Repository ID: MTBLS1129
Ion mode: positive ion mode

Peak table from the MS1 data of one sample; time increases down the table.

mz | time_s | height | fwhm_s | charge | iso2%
940.183 | 201 | 1.7e4 | 6 | - | -
940.297 | 201 | 1.3e4 | 5 | - | -
536.783 | 201 | 6.1e3 | 2 | - | -
231.907 | 201 | 5.4e3 | 3 | - | -
942.396 | 202 | 1.6e4 | 2 | 2 | -
641.249 | 202 | 7.8e3 | 2 | 3 | -
998.815 | 203 | 8.8e3 | 7 | - | -
491.788 | 203 | 6.2e3 | 2 | 2 | -
489.313 | 203 | 1.4e4 | 2 | 2 | -
998.568 | 203 | 1.1e4 | 3 | - | -
887.723 | 203 | 5.6e3 | 3 | - | -
830.357 | 204 | 6.4e3 | 3 | - | -
887.784 | 204 | 5.2e3 | 3 | - | -
511.326 | 205 | 1.7e4 | 2 | 2 | -
513.807 | 205 | 7.6e3 | 2 | 2 | -
203.063 | 206 | 1.5e4 | 2 | - | -
231.904 | 206 | 5.9e3 | 3 | - | -
533.341 | 207 | 1.8e4 | 2 | 2 | -
535.819 | 207 | 8.1e3 | 2 | - | -
236.999 | 207 | 5.2e3 | 8 | - | -
615.701 | 207 | 5.4e3 | 2 | - | -
255.942 | 208 | 1.3e4 | 5 | - | -
555.353 | 208 | 2.0e4 | 2 | 2 | -
557.830 | 209 | 9.8e3 | 2 | 2 | -
304.247 | 209 | 8.9e3 | 2 | 1 | -
577.367 | 210 | 2.0e4 | 2 | 2 | -
331.209 | 210 | 8.7e3 | 4 | 1 | -
579.843 | 210 | 8.6e3 | 2 | 2 | -
298.044 | 211 | 5.3e4 | 1 | - | -
188.919 | 211 | 1.5e4 | 2 | - | -
231.908 | 211 | 1.1e4 | 5 | - | -
151.034 | 211 | 1.0e4 | 114 | - | -
273.955 | 211 | 8.6e3 | 6 | - | -
280.094 | 211 | 6.0e3 | 2 | - | -
599.380 | 212 | 1.9e4 | 2 | 2 | -
601.857 | 212 | 9.2e3 | 2 | - | -
272.933 | 212 | 8.7e3 | 64 | - | -
165.046 | 212 | 7.0e3 | 50 | - | -
171.148 | 213 | 1.3e4 | 3 | - | -
465.890 | 213 | 5.4e3 | 2 | 3 | -
679.854 | 213 | 5.1e3 | 2 | 2 | -
712.717 | 213 | 7.0e3 | 2 | - | -
621.391 | 213 | 1.8e4 | 2 | 2 | -
712.049 | 213 | 1.0e4 | 2 | - | -
623.869 | 213 | 7.6e3 | 2 | 2 | -
679.361 | 213 | 5.9e3 | 2 | - | -
678.574 | 214 | 6.3e3 | 2 | - | -
648.764 | 214 | 1.0e4 | 2 | 2 | -
643.405 | 214 | 1.7e4 | 2 | 2 | -
645.883 | 215 | 6.9e3 | 3 | 2 | -
703.574 | 215 | 5.5e3 | 10 | 1 | -
695.881 | 216 | 4.4e4 | 2 | 2 | -
476.908 | 216 | 2.6e4 | 2 | 3 | -
706.873 | 216 | 2.1e4 | 2 | 2 | -
714.855 | 216 | 2.0e4 | 2 | 2 | -
613.344 | 216 | 1.5e4 | 2 | 2 | -
665.418 | 216 | 1.5e4 | 2 | 2 | -
667.895 | 216 | 6.1e3 | 2 | 2 | -
449.622 | 216 | 5.9e3 | 2 | - | -
970.424 | 216 | 5.4e3 | 2 | 2 | -
236.168 | 216 | 6.6e3 | 4 | - | -
149.058 | 217 | 1.6e4 | 2 | 1 | -
687.433 | 217 | 1.3e4 | 2 | 2 | -
234.081 | 217 | 1.1e4 | 3 | - | -
464.300 | 217 | 7.9e3 | 2 | 3 | -
689.908 | 217 | 5.8e3 | 2 | 2 | -
465.953 | 217 | 5.6e3 | 2 | 3 | -
646.576 | 218 | 3.4e4 | 2 | 2 | -
646.327 | 218 | 2.3e4 | 2 | 2 | -
118.064 | 218 | 9.9e3 | 74 | - | -
861.430 | 218 | 8.4e3 | 2 | 3 | -
703.576 | 218 | 6.0e3 | 13 | - | -
656.061 | 218 | 5.7e3 | 2 | 2 | -
312.152 | 218 | 5.7e3 | 3 | - | -
233.199 | 218 | 8.1e3 | 2 | - | -
709.446 | 219 | 1.2e4 | 2 | 2 | -
478.974 | 219 | 1.0e4 | 2 | 3 | -
480.623 | 219 | 8.2e3 | 2 | 3 | -
711.922 | 219 | 6.0e3 | 2 | 2 | -
768.590 | 219 | 5.9e3 | 2 | - | -
768.421 | 219 | 5.3e3 | 2 | - | -
198.185 | 219 | 3.8e4 | 208 | - | -
197.173 | 219 | 1.2e4 | 219 | - | -
731.458 | 220 | 1.2e4 | 2 | 2 | -
493.650 | 220 | 1.1e4 | 2 | 3 | -
495.300 | 220 | 9.4e3 | 2 | 3 | -
231.907 | 220 | 6.7e3 | 9 | - | -
123.040 | 220 | 1.4e4 | 128 | - | -
508.326 | 221 | 1.4e4 | 2 | 3 | -
753.470 | 221 | 1.1e4 | 2 | 2 | -
502.650 | 221 | 5.1e3 | 2 | - | -
509.977 | 221 | 1.2e4 | 2 | 3 | -
272.933 | 221 | 8.8e3 | 25 | - | -
737.398 | 221 | 5.2e3 | 3 | - | -
61.007 | 222 | 5.4e3 | 91 | - | -
523.001 | 222 | 1.7e4 | 2 | 3 | -
524.651 | 222 | 1.3e4 | 2 | - | -
775.482 | 222 | 9.0e3 | 2 | 2 | -
517.326 | 222 | 6.0e3 | 2 | 3 | -
537.678 | 223 | 1.8e4 | 2 | 3 | -
539.327 | 223 | 1.4e4 | 2 | 3 | -
797.495 | 223 | 9.5e3 | 2 | 2 | -
532.004 | 223 | 5.1e3 | 2 | 3 | -
184.002 | 223 | 1.4e4 | 126 | - | -
554.002 | 224 | 1.2e4 | 3 | 3 | -
552.354 | 224 | 2.0e4 | 2 | 3 | -
819.509 | 224 | 8.6e3 | 2 | 2 | -
546.679 | 224 | 5.5e3 | 2 | 3 | -
337.227 | 225 | 4.2e4 | 2 | 1 | -
568.679 | 225 | 1.5e4 | 2 | 3 | -
561.354 | 225 | 5.2e3 | 2 | - | -
97.991 | 225 | 4.8e4 | 125 | - | -
567.030 | 225 | 2.2e4 | 2 | 3 | -
841.526 | 225 | 7.6e3 | 2 | 2 | -
326.085 | 225 | 2.0e4 | 2 | 1 | 35
255.943 | 225 | 1.5e4 | 34 | - | -
239.966 | 225 | 8.7e3 | 123 | - | -
158.960 | 225 | 8.2e3 | 126 | - | -
581.702 | 226 | 2.1e4 | 2 | 3 | -
863.534 | 226 | 6.6e3 | 2 | 2 | -
583.354 | 226 | 1.3e4 | 2 | 3 | -
165.045 | 226 | 7.2e3 | 25 | 2 | -
914.093 | 227 | 2.5e4 | 2 | - | -
914.295 | 227 | 2.2e4 | 2 | - | -
913.894 | 227 | 2.1e4 | 3 | 1 | -
761.744 | 227 | 2.0e4 | 3 | 3 | -
914.497 | 227 | 1.7e4 | 2 | - | -
761.586 | 227 | 1.6e4 | 18 | 3 | -
914.693 | 227 | 8.7e3 | 3 | - | -
885.553 | 227 | 7.2e3 | 2 | 1 | -
768.238 | 227 | 7.0e3 | 2 | - | -
768.071 | 227 | 5.4e3 | 3 | 3 | -
921.886 | 227 | 5.4e3 | 2 | - | -
921.682 | 227 | 5.2e3 | 2 | - | -
596.377 | 227 | 1.9e4 | 2 | 3 | -
598.028 | 227 | 1.3e4 | 2 | 3 | -
913.699 | 227 | 7.3e3 | 3 | - | -
886.041 | 227 | 5.7e3 | 2 | - | -
342.262 | 227 | 5.0e3 | 2 | - | -
611.056 | 228 | 1.9e4 | 2 | 3 | -
385.147 | 228 | 1.7e4 | 2 | 1 | -
140.999 | 228 | 9.1e3 | 61 | - | -
81.520 | 228 | 1.4e4 | 92 | - | -
612.708 | 228 | 1.3e4 | 2 | 3 | -
907.561 | 228 | 5.5e3 | 2 | 2 | -
126.989 | 228 | 5.2e3 | 38 | - | -
82.014 | 228 | 6.1e3 | 125 | - | -
625.730 | 229 | 1.7e4 | 2 | 3 | -
627.381 | 229 | 1.2e4 | 2 | 3 | -
929.573 | 229 | 5.5e3 | 2 | 2 | -
475.043 | 229 | 5.1e3 | 2 | - | -
156.040 | 229 | 9.6e3 | 128 | 2 | -
204.173 | 229 | 6.0e3 | 2 | - | -
218.151 | 229 | 5.5e3 | 25 | - | -
640.403 | 230 | 1.6e4 | 3 | 3 | -
642.058 | 230 | 1.1e4 | 2 | 3 | -
486.301 | 230 | 6.7e3 | 2 | - | -
486.049 | 230 | 6.2e3 | 2 | 2 | -
952.091 | 230 | 5.5e3 | 2 | - | -
676.798 | 230 | 1.1e4 | 2 | 2 | -
657.824 | 230 | 7.3e3 | 2 | 1 | -
656.731 | 230 | 1.1e4 | 2 | 3 | -
497.056 | 230 | 7.6e3 | 2 | 2 | -
497.308 | 230 | 7.2e3 | 2 | - | -
495.816 | 230 | 6.3e3 | 2 | 2 | -
142.976 | 230 | 3.7e4 | 103 | - | -
655.078 | 230 | 1.6e4 | 3 | 3 | -
496.070 | 230 | 6.4e3 | 2 | - | -
974.099 | 230 | 5.2e3 | 2 | 1 | -
758.568 | 231 | 1.7e4 | 23 | - | -
669.756 | 231 | 1.4e4 | 2 | 3 | -
508.062 | 231 | 9.9e3 | 2 | 2 | -
508.315 | 231 | 9.7e3 | 2 | - | -
671.408 | 231 | 9.0e3 | 2 | - | -
507.077 | 231 | 8.8e3 | 2 | - | -
506.824 | 231 | 8.2e3 | 2 | 2 | -
509.305 | 231 | 5.5e3 | 2 | - | -
672.075 | 231 | 5.3e3 | 2 | - | -
124.086 | 231 | 7.4e3 | 39 | - | -
734.466 | 232 | 5.6e4 | 2 | 1 | 9
684.431 | 232 | 1.3e4 | 2 | 3 | -
519.319 | 232 | 1.1e4 | 2 | - | -
756.452 | 232 | 1.0e4 | 3 | 1 | -
518.084 | 232 | 1.0e4 | 2 | - | -
517.830 | 232 | 9.8e3 | 3 | 2 | -
130.966 | 232 | 2.3e4 | 128 | - | -
576.372 | 232 | 1.3e4 | 2 | 1 | -
519.067 | 232 | 1.2e4 | 1 | 2 | -
686.086 | 232 | 8.2e3 | 3 | 3 | -
231.907 | 232 | 6.4e3 | 10 | - | -
520.561 | 232 | 5.7e3 | 2 | - | -
530.078 | 232 | 1.2e4 | 2 | 2 | -
699.106 | 233 | 1.3e4 | 2 | 3 | -
529.091 | 233 | 1.3e4 | 2 | - | -
530.326 | 233 | 1.3e4 | 2 | - | -
528.838 | 233 | 1.2e4 | 2 | 2 | -
701.095 | 233 | 8.5e3 | 2 | - | -
398.761 | 233 | 7.1e3 | 21 | 2 | -
531.317 | 233 | 6.0e3 | 1 | - | -
531.572 | 233 | 5.4e3 | 2 | - | -
701.425 | 233 | 5.3e3 | 2 | - | -
851.642 | 233 | 5.3e3 | 3 | - | -
916.992 | 233 | 5.2e3 | 4 | - | -
541.336 | 233 | 1.5e4 | 2 | - | -
541.084 | 233 | 1.4e4 | 2 | 2 | -
539.846 | 233 | 1.3e4 | 2 | 2 | -
713.781 | 233 | 1.0e4 | 2 | 3 | -
715.432 | 233 | 7.7e3 | 2 | 3 | -
542.325 | 233 | 6.3e3 | 2 | 2 | -
540.096 | 234 | 1.2e4 | 2 | - | -
552.342 | 234 | 1.7e4 | 2 | - | -
551.103 | 234 | 1.7e4 | 2 | - | -
552.091 | 234 | 1.6e4 | 2 | 2 | -
550.854 | 234 | 1.4e4 | 2 | 2 | -
728.458 | 234 | 1.1e4 | 2 | 3 | -
730.107 | 234 | 8.2e3 | 2 | 3 | -
553.331 | 234 | 7.9e3 | 2 | - | -
780.551 | 234 | 5.6e3 | 16 | - | -
782.565 | 234 | 1.2e4 | 14 | - | -
546.846 | 234 | 6.0e3 | 2 | - | -
563.349 | 235 | 2.1e4 | 2 | - | -
561.858 | 235 | 1.8e4 | 2 | 2 | -
743.132 | 235 | 1.1e4 | 2 | 3 | -
744.783 | 235 | 7.0e3 | 2 | 3 | -
557.854 | 235 | 6.2e3 | 2 | - | -
562.612 | 235 | 5.8e3 | 2 | - | -
559.091 | 235 | 5.8e3 | 2 | - | -
564.841 | 235 | 5.6e3 | 2 | - | -
557.600 | 235 | 5.5e3 | 2 | 2 | -
563.849 | 235 | 5.1e3 | 2 | - | -
562.110 | 235 | 2.1e4 | 2 | - | -
563.099 | 235 | 1.9e4 | 2 | 2 | -
231.904 | 235 | 6.0e3 | 4 | - | -
760.582 | 235 | 3.0e4 | 19 | - | -
574.354 | 235 | 2.3e4 | 2 | - | -
574.107 | 235 | 1.9e4 | 2 | - | -
757.806 | 235 | 1.1e4 | 2 | 3 | -
784.582 | 235 | 7.9e3 | 21 | - | -
759.458 | 235 | 7.8e3 | 1 | 3 | -
573.619 | 235 | 6.8e3 | 2 | - | -
568.857 | 235 | 6.2e3 | 2 | - | -
573.117 | 236 | 2.3e4 | 2 | - | -
572.863 | 236 | 1.7e4 | 2 | 2 | -
575.344 | 236 | 9.8e3 | 2 | - | -
759.571 | 236 | 7.6e3 | 22 | - | -
570.101 | 236 | 6.2e3 | 2 | - | -
574.854 | 236 | 6.2e3 | 2 | - | -
584.123 | 236 | 2.8e4 | 2 | - | -
583.871 | 236 | 2.3e4 | 2 | 2 | -
584.624 | 236 | 8.1e3 | 2 | - | -
579.866 | 236 | 7.6e3 | 2 | - | -
585.866 | 236 | 6.8e3 | 2 | - | -
579.615 | 236 | 6.3e3 | 2 | 2 | -
774.805 | 236 | 5.6e3 | 2 | - | -
580.853 | 236 | 5.1e3 | 2 | - | -
585.361 | 236 | 2.6e4 | 2 | - | -
585.112 | 236 | 2.2e4 | 2 | 2 | -
586.351 | 236 | 1.0e4 | 2 | 2 | -
772.486 | 236 | 1.0e4 | 2 | 3 | -
774.467 | 236 | 8.4e3 | 2 | - | -
595.129 | 236 | 3.2e4 | 2 | - | -
596.367 | 236 | 3.0e4 | 2 | - | -
594.879 | 236 | 2.5e4 | 2 | 2 | -
596.118 | 236 | 2.5e4 | 2 | 2 | -
590.874 | 236 | 9.0e3 | 2 | - | -
596.871 | 236 | 9.0e3 | 2 | - | -
595.629 | 236 | 8.7e3 | 2 | - | -
788.812 | 236 | 7.9e3 | 2 | 3 | -
590.620 | 236 | 6.6e3 | 2 | - | -
597.609 | 237 | 1.3e4 | 2 | - | -
597.360 | 237 | 1.2e4 | 2 | 2 | -
786.598 | 237 | 1.2e4 | 16 | 1 | -
787.162 | 237 | 1.1e4 | 2 | 3 | -
591.859 | 237 | 5.1e3 | 2 | 2 | -
606.138 | 237 | 3.8e4 | 2 | - | -
607.374 | 237 | 3.5e4 | 2 | - | -
605.888 | 237 | 2.9e4 | 2 | 2 | -
607.126 | 237 | 2.8e4 | 2 | 2 | -
606.636 | 237 | 1.3e4 | 2 | - | -
801.829 | 237 | 1.2e4 | 2 | 3 | -
399.768 | 237 | 1.0e4 | 21 | 2 | -
607.875 | 237 | 1.0e4 | 2 | - | -
803.485 | 237 | 9.7e3 | 2 | 3 | -
601.878 | 237 | 9.3e3 | 2 | - | -
601.628 | 237 | 7.0e3 | 2 | 2 | -
603.116 | 237 | 5.6e3 | 2 | - | -
608.617 | 237 | 1.5e4 | 2 | - | -
608.865 | 237 | 9.8e3 | 2 | - | -
478.327 | 237 | 5.5e3 | 21 | - | -
785.586 | 237 | 5.2e3 | 8 | - | -
617.142 | 238 | 4.9e4 | 2 | - | -
618.382 | 238 | 4.3e4 | 2 | - | -
618.130 | 238 | 3.4e4 | 2 | 2 | -
616.890 | 238 | 3.4e4 | 2 | 2 | -
617.643 | 238 | 1.4e4 | 2 | - | -
816.508 | 238 | 1.4e4 | 2 | 3 | -
618.882 | 238 | 1.3e4 | 2 | - | -
612.884 | 238 | 1.1e4 | 2 | - | -
818.165 | 238 | 9.3e3 | 2 | 3 | -
498.108 | 238 | 9.2e3 | 2 | - | -
498.310 | 238 | 9.0e3 | 2 | - | -
498.511 | 238 | 6.8e3 | 2 | - | -
614.124 | 238 | 6.8e3 | 2 | - | -
613.872 | 238 | 6.4e3 | 2 | 2 | -
494.904 | 238 | 5.9e3 | 1 | - | -
494.702 | 238 | 5.2e3 | 1 | - | -
497.322 | 238 | 5.1e3 | 2 | - | -
619.627 | 238 | 1.8e4 | 2 | - | -
619.872 | 238 | 1.2e4 | 2 | - | -
613.134 | 238 | 6.6e3 | 2 | - | -
628.150 | 238 | 5.7e4 | 2 | - | -
629.387 | 238 | 4.9e4 | 2 | - | -
627.899 | 238 | 4.0e4 | 2 | 2 | -
629.136 | 238 | 3.7e4 | 2 | 2 | -
628.652 | 238 | 1.7e4 | 2 | - | -
630.380 | 238 | 1.7e4 | 2 | 2 | -
507.116 | 238 | 1.7e4 | 2 | - | -
831.184 | 238 | 1.7e4 | 2 | 3 | -
506.916 | 238 | 1.5e4 | 2 | - | -
629.891 | 238 | 1.4e4 | 2 | - | -
623.891 | 238 | 1.3e4 | 2 | - | -
832.837 | 238 | 1.1e4 | 2 | 3 | -
507.903 | 238 | 1.1e4 | 2 | - | -
507.315 | 238 | 1.0e4 | 2 | - | -
506.124 | 238 | 1.0e4 | 2 | - | -
623.638 | 238 | 9.5e3 | 2 | 2 | -
503.713 | 238 | 7.9e3 | 1 | - | -
505.925 | 238 | 6.6e3 | 2 | - | -
502.723 | 238 | 6.6e3 | 2 | - | -
615.374 | 238 | 6.5e3 | 2 | - | -
832.176 | 238 | 6.2e3 | 2 | - | -
631.132 | 238 | 5.8e3 | 2 | - | -
630.633 | 239 | 2.2e4 | 2 | - | -
634.896 | 239 | 1.5e4 | 3 | - | -
504.707 | 239 | 6.3e3 | 1 | - | -
631.865 | 239 | 5.8e3 | 2 | - | -
631.612 | 239 | 5.5e3 | 2 | 2 | -
834.496 | 239 | 5.4e3 | 2 | - | -
508.893 | 239 | 5.3e3 | 2 | - | -
639.157 | 239 | 6.8e4 | 2 | - | -
640.394 | 239 | 5.7e4 | 2 | - | -
638.904 | 239 | 4.7e4 | 2 | 2 | -
640.141 | 239 | 4.6e4 | 2 | 2 | -
515.921 | 239 | 2.8e4 | 2 | - | -
641.641 | 239 | 2.5e4 | 2 | - | -
515.720 | 239 | 2.3e4 | 2 | - | -
639.656 | 239 | 2.1e4 | 2 | - | -
641.386 | 239 | 2.1e4 | 1 | 2 | -
845.856 | 239 | 2.0e4 | 2 | 3 | -
516.916 | 239 | 1.9e4 | 2 | - | -
514.936 | 239 | 1.8e4 | 2 | - | -
640.896 | 239 | 1.8e4 | 2 | - | -
847.844 | 239 | 1.6e4 | 2 | 3 | -
516.126 | 239 | 1.6e4 | 2 | - | -
512.515 | 239 | 1.3e4 | 2 | 1 | -
517.113 | 239 | 1.3e4 | 2 | - | -
515.133 | 239 | 1.2e4 | 2 | - | -
514.731 | 239 | 1.1e4 | 2 | - | -
512.312 | 239 | 1.0e4 | 2 | - | -
634.647 | 239 | 9.7e3 | 2 | 2 | -
511.525 | 239 | 9.4e3 | 2 | - | -
636.135 | 239 | 8.2e3 | 2 | 1 | -
516.321 | 239 | 7.9e3 | 2 | - | -
635.886 | 239 | 7.9e3 | 2 | - | -
626.382 | 239 | 7.6e3 | 2 | - | -
517.698 | 239 | 7.6e3 | 2 | - | -
512.717 | 239 | 7.5e3 | 1 | - | -
642.142 | 239 | 6.5e3 | 2 | - | -
642.871 | 239 | 6.5e3 | 2 | - | -
642.622 | 239 | 6.4e3 | 2 | 2 | -
511.727 | 239 | 6.3e3 | 1 | - | -
516.497 | 239 | 5.9e3 | 2 | - | -
649.911 | 239 | 6.2e4 | 2 | 2 | -
651.153 | 239 | 5.3e4 | 2 | 2 | -
650.662 | 239 | 2.8e4 | 2 | - | -
651.904 | 239 | 2.4e4 | 2 | - | -
523.937 | 239 | 2.2e4 | 2 | - | -
523.534 | 239 | 2.1e4 | 2 | - | -
645.904 | 239 | 1.9e4 | 2 | - | -
520.336 | 239 | 1.4e4 | 2 | - | -
645.650 | 239 | 1.3e4 | 2 | - | -
520.130 | 239 | 1.3e4 | 1 | - | -
521.523 | 239 | 1.2e4 | 2 | - | -
520.533 | 239 | 1.0e4 | 2 | - | -
524.141 | 239 | 9.7e3 | 1 | - | -
526.503 | 239 | 8.9e3 | 2 | 1 | -
637.389 | 239 | 8.9e3 | 1 | - | -
647.397 | 239 | 7.6e3 | 2 | - | -
849.500 | 239 | 6.8e3 | 2 | - | -
526.122 | 239 | 5.4e3 | 2 | - | -
524.726 | 240 | 4.1e4 | 2 | - | -
652.646 | 240 | 3.8e4 | 2 | - | -
524.527 | 240 | 3.8e4 | 2 | - | -
525.718 | 240 | 3.0e4 | 2 | - | -
652.395 | 240 | 3.0e4 | 2 | - | -
523.740 | 240 | 2.7e4 | 2 | - | -
524.930 | 240 | 2.7e4 | 2 | - | -
860.535 | 240 | 2.6e4 | 2 | 3 | -
525.521 | 240 | 2.5e4 | 2 | - | -
862.187 | 240 | 1.8e4 | 2 | 3 | -
